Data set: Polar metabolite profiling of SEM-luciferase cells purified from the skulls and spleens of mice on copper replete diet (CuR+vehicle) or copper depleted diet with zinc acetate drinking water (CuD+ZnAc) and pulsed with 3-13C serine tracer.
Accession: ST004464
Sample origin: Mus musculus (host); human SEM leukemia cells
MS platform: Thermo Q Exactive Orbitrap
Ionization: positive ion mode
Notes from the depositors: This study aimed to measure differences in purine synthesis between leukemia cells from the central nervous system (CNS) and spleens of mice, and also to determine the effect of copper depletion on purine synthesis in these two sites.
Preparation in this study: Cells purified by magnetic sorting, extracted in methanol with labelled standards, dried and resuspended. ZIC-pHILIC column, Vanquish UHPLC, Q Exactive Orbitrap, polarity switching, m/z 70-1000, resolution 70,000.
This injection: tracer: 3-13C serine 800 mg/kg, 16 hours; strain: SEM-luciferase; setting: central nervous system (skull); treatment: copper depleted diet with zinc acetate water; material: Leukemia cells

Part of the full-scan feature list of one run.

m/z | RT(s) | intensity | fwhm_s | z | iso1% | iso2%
190.085 | 233 | 1.1e6 | 33 | - | - | -
166.095 | 233 | 3.9e5 | 25 | - | - | -
91.054 | 233 | 3.0e5 | 28 | - | - | -
77.038 | 233 | 2.7e5 | 28 | - | - | -
145.985 | 233 | 1.6e5 | 11 | - | - | -
87.622 | 233 | 1.6e5 | 45 | - | - | -
155.106 | 233 | 1.5e5 | 13 | - | - | -
290.259 | 233 | 1.3e5 | 17 | - | - | -
444.354 | 233 | 1.2e5 | 16 | - | - | -
263.160 | 235 | 1.5e5 | 16 | - | - | -
111.055 | 235 | 1.4e5 | 10 | - | - | -
166.072 | 236 | 2.8e5 | 28 | - | - | -
340.332 | 236 | 2.3e5 | 73 | - | - | -
150.062 | 236 | 1.9e5 | 25 | - | - | -
414.028 | 236 | 1.7e5 | 7 | - | - | -
75.099 | 236 | 1.7e5 | 44 | - | - | -
658.475 | 236 | 1.3e5 | 16 | - | - | -
431.358 | 236 | 1.3e5 | 9 | - | - | -
217.115 | 236 | 1.2e5 | 6 | - | - | -
74.060 | 237 | 3.4e5 | 24 | - | - | -
166.029 | 237 | 2.6e5 | 18 | - | - | -
166.144 | 237 | 2.5e5 | 9 | - | - | -
718.505 | 237 | 1.5e5 | 15 | - | - | -
174.127 | 237 | 1.4e5 | 15 | - | - | -
210.041 | 238 | 2.1e5 | 24 | - | - | -
400.320 | 238 | 1.4e5 | 14 | - | - | -
362.141 | 239 | 1.7e5 | 26 | - | - | -
254.118 | 239 | 1.5e5 | 6 | - | - | -
702.503 | 239 | 1.3e5 | 9 | - | - | -
262.157 | 240 | 1.2e6 | 25 | - | - | -
564.325 | 240 | 9.6e5 | 16 | 1 | 30 | -
648.346 | 240 | 3.2e5 | 16 | - | - | -
354.989 | 240 | 2.2e5 | 19 | - | - | -
414.211 | 240 | 1.7e5 | 32 | - | - | -
609.354 | 240 | 1.6e5 | 25 | - | - | -
125.070 | 242 | 6.7e5 | 21 | - | - | -
560.294 | 242 | 4.5e5 | 13 | 1 | 32 | -
310.298 | 242 | 3.0e5 | 69 | - | - | -
869.916 | 242 | 2.1e5 | 17 | - | - | -
297.231 | 242 | 2.0e5 | 64 | - | - | -
